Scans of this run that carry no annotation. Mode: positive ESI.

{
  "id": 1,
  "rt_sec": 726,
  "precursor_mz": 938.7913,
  "masses": [226.9531,277.1425,430.9153,868.7136,702.8661,936.9033,277.1750,294.9380,279.1490,606.2672,840.2855,323.1192,389.8639,934.7482,659.2560,855.8691,772.4424,633.0359,801.8147,838.8266,219.1368,935.6142,327.1885,339.2779,469.3625,803.7656,640.2892,700.6377,826.6749,498.9007,571.2720,899.6668,160.9687,193.1709,499.0356,590.3790],
  "heights": [999,209,190,182,180,158,149,145,143,121,117,106,104,102,96,96,94,92,92,92,90,90,86,86,86,86,84,82,82,80,80,80,78,78,78,78]
}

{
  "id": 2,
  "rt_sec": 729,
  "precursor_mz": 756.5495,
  "masses": [673.5386,674.5409,226.9525,756.5382,713.3860,686.5670,711.3875,712.3876,417.2993,672.5292,363.1957,727.5090,687.5793,723.6418,685.4460,753.6197,357.9074,466.9077,675.5521,124.8472,184.0754,693.8529,692.8206,377.2865,500.9039,646.8388,754.6574,587.3167,629.4802,671.5209,421.2944,600.5159,270.9808,555.4247,605.5561,362.9262],
  "heights": [999,404,249,229,198,190,190,185,148,138,117,115,111,111,107,107,101,101,97,95,95,95,89,87,86,86,86,84,84,84,82,82,80,80,80,78]
}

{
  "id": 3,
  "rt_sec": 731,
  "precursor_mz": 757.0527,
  "masses": [673.5383,674.5447,686.5680,226.9526,687.5762,362.9306,686.4393,579.0081,621.4479,430.9071,684.4656,319.2601,712.3942,235.1320,430.3331,144.0783,292.9646,703.5429,729.9463,241.1666,614.7834,227.0700,652.8815,111.0428,294.9357,302.1886,283.1832,619.4998,685.4429,200.9536,420.8923,556.8500,675.5502,753.6618,712.4493,142.1191],
  "heights": [999,419,232,229,121,118,102,89,85,82,82,79,74,73,73,71,71,71,71,70,70,69,69,66,66,66,64,64,64,63,63,63,63,63,61,60]
}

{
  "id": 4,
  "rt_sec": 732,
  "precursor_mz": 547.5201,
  "masses": [545.5434,545.3680,325.3330,148.0052,545.9304,511.8210,266.8225,296.2946,412.9136,543.1071,270.3153,481.2797,211.9841,380.8120,544.4946,141.9718,351.2128,310.2672,545.4161,545.4688,375.9307,482.2625,158.9649,244.9326,473.7695,544.5782,310.3058,298.3558],
  "heights": [999,812,635,552,541,531,520,510,500,489,458,458,448,448,437,427,427,416,416,416,406,406,396,385,385,385,375,260]
}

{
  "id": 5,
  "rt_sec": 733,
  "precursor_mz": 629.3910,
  "masses": [226.9518,430.9060,362.9265,625.6115,626.3756,422.8773,432.8610,235.1277,422.0404,592.3501,625.4993,319.3046,571.2783,581.1379,301.2191,593.3871,362.2693,331.1655,449.1970,214.1503,357.1483,555.8679,627.6592,369.3488,467.5467,626.6794,270.1540,494.9335,585.5309],
  "heights": [999,536,457,443,397,357,357,351,331,317,317,311,311,311,304,304,298,284,284,278,278,278,278,271,271,265,258,258,258]
}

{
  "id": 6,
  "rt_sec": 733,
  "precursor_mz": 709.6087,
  "masses": [474.3792,475.3820,663.4390,664.4520,226.9538,496.2690,706.5994,551.3284,446.3805,456.3650,427.3276,412.3680,707.5858,428.3392,707.4576,476.3833,607.3928,439.1974,495.2651,632.5367,438.1894,252.8747,142.9451,270.9854,705.4847,559.4583,144.1062,294.9419,379.3518,706.4933,473.3910,315.3131,371.1548,430.9165,378.9023,532.3758],
  "heights": [999,590,453,374,321,312,312,295,278,272,257,245,228,225,225,207,199,193,187,184,164,158,155,152,152,149,146,143,143,143,140,137,137,137,134,134]
}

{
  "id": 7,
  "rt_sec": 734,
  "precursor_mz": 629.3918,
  "masses": [226.9479,362.9241,521.5855,627.5940,408.9500,625.0108,375.2384,307.2758,598.8914,123.0960,185.1288,270.9785,319.2314,423.8832,329.1762,434.4518,626.6813,218.0878,353.9164,425.8833,571.2394,596.3470,175.1142,277.1722,373.1020,559.5394,295.9472,517.3892,585.5302,595.3609,626.3897,197.9813,289.1939,297.1089,473.1998,243.9388],
  "heights": [999,950,495,463,430,406,398,390,390,382,382,382,382,382,365,365,365,357,357,357,357,357,349,349,349,349,341,341,341,341,341,333,333,333,333,325]
}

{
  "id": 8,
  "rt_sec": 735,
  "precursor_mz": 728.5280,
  "masses": [685.4335,686.4391,687.4432,226.9507,216.9226,430.9144,657.5789,236.2395,686.2250,686.5569,698.4958,456.3144,726.4937,389.1346,726.5527,710.5124,458.8557,687.7711,320.8565,704.5203,593.8226,645.5270,703.4537,556.8029,663.4606,291.1805,362.9205,228.2575,234.1459,584.3750,646.5195,689.1757,115.0878,689.4265,724.6394,595.7689],
  "heights": [999,542,173,78,64,62,53,45,39,39,39,37,37,35,35,34,33,33,32,32,31,31,31,30,30,30,29,28,28,28,28,28,27,27,27,26]
}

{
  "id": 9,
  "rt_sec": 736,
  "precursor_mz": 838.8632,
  "masses": [226.9511,566.8868,702.8635,362.9286,770.8596,836.0861,291.1947,430.9167,634.8777,498.9039,158.9641,173.0794,567.8981,364.9420,381.1406,835.7615,292.1992,740.7133,805.5333,836.2472,526.1583,177.1427,434.9875,164.2056,635.8851,146.1174,500.3866,632.6617,156.0969,159.9594,107.0976,294.9366,633.5730,227.9499,445.2451,787.8511],
  "heights": [999,268,213,165,124,114,110,109,105,103,93,83,72,71,71,66,65,65,64,64,63,62,62,58,58,56,56,56,54,54,52,51,51,50,50,50]
}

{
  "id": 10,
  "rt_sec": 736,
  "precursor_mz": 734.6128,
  "masses": [474.3774,236.1489,500.3924,226.9507,482.3864,647.5208,158.9634,456.3673,494.5584,430.9036,648.5273,498.9048,645.5413,731.6185,501.3896,134.0283,566.8924,475.3889,660.5504,732.8331,453.5177,148.9771,144.1003,477.3783,731.5558,476.3831,362.9268,242.2883,439.7653,663.5330,699.4856,125.0089,299.2535,349.8105,643.4542,196.1879],
  "heights": [999,564,563,448,297,188,152,134,116,113,105,102,87,85,81,80,76,73,73,72,69,68,67,67,67,66,64,63,62,62,62,60,60,60,60,59]
}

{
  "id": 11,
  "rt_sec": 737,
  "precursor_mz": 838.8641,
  "masses": [226.9518,566.8887,702.8677,430.9164,634.8796,158.9649,498.9025,635.8786,362.9274,770.8419,703.8839,420.8032,173.0759,616.9146,558.5673,836.6334,756.5140,636.8911,210.0814,294.9834,837.1410,371.1759,563.4862,291.1962,364.0219,512.9235,557.0706,437.1409,520.5051,595.5083,836.5423,147.1250,265.9658,298.1225,431.9322,434.4365],
  "heights": [999,631,507,440,282,268,237,223,206,123,119,87,85,84,82,82,78,76,74,74,74,73,73,71,71,71,71,68,68,68,68,67,67,67,67,67]
}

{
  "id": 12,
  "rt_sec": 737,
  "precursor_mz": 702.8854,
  "masses": [226.9512,430.9133,362.9265,158.9647,566.8905,158.9863,294.9458,699.6382,466.5363,619.5234,698.9738,432.9221,499.9097,498.9026,227.9546,699.4610,461.3756,499.2159,700.4136,591.3925,413.2727,137.9527,449.2947,460.3845,632.5532,636.4075,370.1912,495.2620,140.9585,175.9347,480.4757,669.9678,700.7454,543.4816,638.4474],
  "heights": [999,676,267,246,150,117,95,94,91,85,80,74,74,72,69,64,59,57,57,56,52,49,49,48,46,46,45,45,44,44,44,44,44,43,42]
}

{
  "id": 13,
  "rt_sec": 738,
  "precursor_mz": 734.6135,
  "masses": [474.3781,500.3949,236.1507,456.3645,226.9510,475.3836,647.5143,430.9130,732.8308,501.4010,158.9627,362.9230,648.5131,162.1139,200.1213,482.3800,566.8804,391.2790,485.2816,634.8773,368.2372,661.5570,320.8610,369.3011,121.0209,305.8586,731.4999,577.5941,730.5436,732.6114,430.9709,466.5452,457.3876,664.5855,363.0847,698.4955],
  "heights": [999,545,473,340,335,238,227,193,163,152,151,138,106,104,95,88,86,82,80,77,76,76,70,65,59,59,59,58,58,58,55,54,53,53,52,52]
}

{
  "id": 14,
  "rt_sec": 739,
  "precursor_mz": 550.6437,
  "masses": [254.2883,298.3434,226.9485,296.3360,548.4998,299.3473,547.4645,393.2027,485.3401,270.3123,283.3203,165.0337,260.8460,370.4260,547.8439,210.0417,265.2711,505.0190,277.1209,464.5201,345.1382,508.2849,356.4351,481.2845,231.0273,256.9619,509.5414,226.2549,473.9389,536.5834,118.9699,248.7316,271.2816,216.9240,451.3907,481.2540],
  "heights": [999,907,861,826,804,724,643,586,574,563,563,540,540,540,528,505,505,505,494,494,482,482,471,471,448,448,448,436,436,436,425,425,425,413,413,413]
}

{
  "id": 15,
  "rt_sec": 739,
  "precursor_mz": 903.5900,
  "masses": [226.9541,430.9132,770.8544,625.2582,626.2718,498.9059,362.9284,158.9651,538.2590,537.2622,503.2457,702.8572,566.8997,243.9403,901.5960,520.2537,634.8788,767.1025,229.2070,498.9418,634.9946,734.3775,565.2438,471.7017,567.2509,807.5443,901.6434,294.9444,593.2541,636.8614,135.0030,581.3037,595.2916,738.6387,311.3112,607.1979],
  "heights": [999,354,316,296,253,226,211,197,195,193,148,148,146,128,128,125,123,116,112,112,112,112,110,105,105,105,103,101,101,101,99,99,99,99,96,96]
}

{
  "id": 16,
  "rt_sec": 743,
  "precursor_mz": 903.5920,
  "masses": [226.9516,538.2523,537.2504,607.2615,362.9271,626.2741,430.9121,565.2416,581.2709,634.8748,702.8602,498.8920,494.5621,566.2466,625.2564,522.2598,838.8406,885.5896,566.8846,158.9692,583.2744,816.5393,606.2863,772.8305,520.2545,617.1804,901.8234,466.5368,111.1177,122.0254,354.1264,741.5259,315.1999,538.4769,799.5381,885.5344],
  "heights": [999,400,290,277,275,267,261,221,211,201,197,187,181,175,171,161,151,143,133,127,115,113,111,107,105,105,105,100,98,94,92,92,90,90,90,90]
}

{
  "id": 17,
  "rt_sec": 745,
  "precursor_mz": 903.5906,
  "masses": [226.9511,625.2625,538.2565,702.8676,430.9098,770.8452,503.2409,607.2594,565.2378,521.2607,626.2681,158.9641,566.8847,362.9240,537.2544,886.5452,539.2576,498.9014,608.2712,661.2984,606.2498,494.2673,504.2462,522.5944,624.2563,885.5465,634.8742,901.5285,522.2553,316.2003,547.2256,769.0009,294.8698,505.2486,720.5736,901.7502],
  "heights": [999,301,294,267,258,236,233,201,195,173,165,149,149,145,136,136,122,112,103,103,97,93,90,89,89,89,87,87,80,78,78,77,75,75,75,75]
}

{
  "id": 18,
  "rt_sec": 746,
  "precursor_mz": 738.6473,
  "masses": [474.3779,236.1481,500.3938,226.9528,475.3800,456.3693,430.9122,482.3804,735.5964,476.3909,362.9295,736.5949,501.3991,735.4985,457.3718,734.5813,647.5322,502.4056,237.1527,566.8909,498.9085,158.9646,483.3835,438.3881,401.9265,673.8824,458.3722,601.2325,735.9015,369.2978,394.9077,649.4963,200.1296,634.8737,734.9571,400.8580],
  "heights": [999,738,662,298,293,243,222,211,201,167,166,165,161,156,153,135,112,108,95,94,93,89,89,88,72,66,65,65,63,62,62,59,56,56,54,53]
}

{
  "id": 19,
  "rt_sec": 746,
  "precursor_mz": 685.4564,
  "masses": [683.4335,460.3967,681.5031,146.1176,446.3808,683.5745,226.9529,461.4059,430.9120,466.5275,546.9429,110.0317,227.9632,520.9497,277.1330,415.3463,482.9211,511.3873,484.9612,474.4007,547.4177,176.1431,379.9127,393.2090,498.9023,682.2930,286.0288,303.2744,486.9178,447.3265,364.9258,605.8967,627.5420,252.2708,662.4883,203.0398],
  "heights": [999,598,545,521,508,503,484,443,437,329,305,299,299,299,287,281,281,281,275,269,269,263,263,263,263,263,257,257,257,251,245,245,245,233,233,227]
}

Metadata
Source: Cyanobacteria
Mass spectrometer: maXis
Preparation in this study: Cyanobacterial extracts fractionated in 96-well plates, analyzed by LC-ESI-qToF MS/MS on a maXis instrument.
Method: LC-ESI-qToF MS/MS, maXis
Study: Cyanobacteria
Repository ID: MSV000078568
